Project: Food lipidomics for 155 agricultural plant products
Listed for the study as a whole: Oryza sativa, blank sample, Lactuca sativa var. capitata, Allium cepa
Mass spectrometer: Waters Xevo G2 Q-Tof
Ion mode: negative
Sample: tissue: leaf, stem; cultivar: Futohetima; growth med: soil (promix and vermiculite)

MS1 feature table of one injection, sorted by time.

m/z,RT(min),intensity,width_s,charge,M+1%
124.0527,1.53,2.0e2,4,-,-
638.1701,1.54,6.6e2,4,-,-
640.1765,1.54,3.6e2,3,-,-
573.3313,1.54,2.4e2,3,-,-
322.7119,1.55,5.5e2,2,-,-
604.2016,1.55,2.5e2,1,-,-
142.8774,1.55,2.0e2,2,-,-
674.1515,1.56,3.6e2,4,-,-
167.8835,1.56,2.9e2,1,-,-
552.2740,1.56,2.3e2,3,-,-
325.1823,1.57,3.4e2,2,-,-
158.9775,1.58,5.5e2,7,-,-
137.0093,1.58,3.2e2,2,-,-
666.0545,1.58,2.6e2,2,-,-
180.8405,1.58,7.0e2,22,-,-
160.8447,1.58,3.3e2,2,-,-
255.8247,1.59,5.8e2,6,-,-
577.2905,1.59,2.3e2,2,-,-
142.8832,1.59,2.3e2,4,-,-
123.0563,1.59,2.1e2,2,-,-
297.8678,1.59,2.0e2,2,-,-
144.9250,1.60,2.7e2,2,-,-
257.8175,1.60,5.4e2,2,-,-
669.4599,1.60,3.6e2,3,-,-
885.4838,1.60,3.4e2,4,-,-
261.8915,1.60,2.4e2,4,-,-
564.3431,1.60,3.5e2,2,-,-
947.4857,1.60,3.0e2,2,-,-
320.7150,1.60,2.8e2,3,-,-
195.8147,1.61,5.7e2,4,-,-
164.8359,1.61,2.4e2,2,-,-
210.9525,1.61,2.0e2,6,-,-
320.7195,1.62,4.9e2,2,-,-
122.0353,1.62,2.7e2,3,-,-
197.8069,1.63,7.1e2,2,-,-
576.3055,1.63,3.4e2,1,-,-
483.2747,1.63,3.3e2,3,-,-
564.3354,1.63,6.3e2,3,1,36
144.8792,1.63,2.9e2,2,-,-
106.0397,1.64,2.6e2,2,-,-
476.2774,1.64,5.8e2,2,-,-
159.9766,1.64,3.5e2,2,-,-
297.8685,1.65,3.6e2,4,-,-
162.8394,1.65,2.2e2,3,-,-
144.9264,1.65,2.5e2,3,-,-
134.8958,1.65,2.2e2,2,-,-
261.8992,1.66,3.5e2,2,-,-
477.2938,1.66,2.8e2,3,-,-
667.0697,1.67,6.2e2,4,-,-
883.4643,1.67,4.0e2,2,-,-
902.4917,1.67,2.3e2,2,-,-
199.8063,1.68,6.5e2,2,-,-
691.4333,1.68,4.0e2,2,-,-
901.4952,1.68,2.4e2,3,-,-
243.9004,1.68,2.2e2,3,-,-
257.8187,1.68,6.9e2,5,-,-
322.7178,1.68,2.9e2,2,-,-
263.7744,1.68,2.1e2,2,-,-
666.0681,1.69,7.5e2,6,-,-
263.8901,1.69,4.4e2,3,-,-
320.7172,1.69,3.5e2,3,-,-
109.0390,1.70,5.7e2,2,-,-
142.8795,1.70,3.0e2,2,-,-
564.3403,1.71,4.2e2,3,-,-
261.9013,1.71,3.1e2,3,-,-
195.8122,1.71,7.8e2,7,-,-
299.1912,1.72,2.4e2,1,-,-
883.4859,1.72,3.0e2,2,1,64
263.8865,1.72,2.3e2,3,-,-
693.4505,1.72,2.1e2,3,-,-
146.9639,1.72,2.8e2,2,-,-
187.8615,1.73,3.8e2,2,-,-
257.8200,1.73,6.1e2,4,-,-
255.8254,1.73,5.3e2,2,-,-
158.9758,1.73,5.3e2,3,-,-
259.8155,1.73,3.8e2,2,-,-
671.4667,1.73,3.1e2,3,-,-
144.8817,1.74,3.6e2,4,-,-
124.0517,1.74,3.9e2,1,-,-
259.8193,1.75,2.6e2,4,-,-
148.0527,1.75,2.6e2,5,-,-
476.2813,1.75,5.8e2,2,-,-
144.9243,1.75,3.2e2,1,-,-
222.8503,1.75,2.1e2,1,-,-
299.2058,1.76,2.8e2,2,-,-
119.0268,1.76,2.4e2,3,-,-
257.8252,1.77,6.3e2,2,-,-
121.0411,1.77,2.3e2,3,-,-
220.8504,1.77,2.1e2,2,-,-
669.4474,1.78,2.8e2,3,-,-
243.9001,1.78,3.4e2,3,-,-
144.9243,1.78,2.6e2,2,-,-
225.8012,1.79,2.4e2,5,-,-
299.1954,1.79,2.9e2,3,-,-
130.0447,1.79,2.1e2,1,-,-
299.8647,1.80,2.3e2,2,-,-
142.8862,1.80,2.3e2,5,-,-
107.0252,1.80,2.7e2,1,-,-
263.8930,1.81,3.7e2,5,-,-
875.4831,1.81,2.1e2,3,-,-
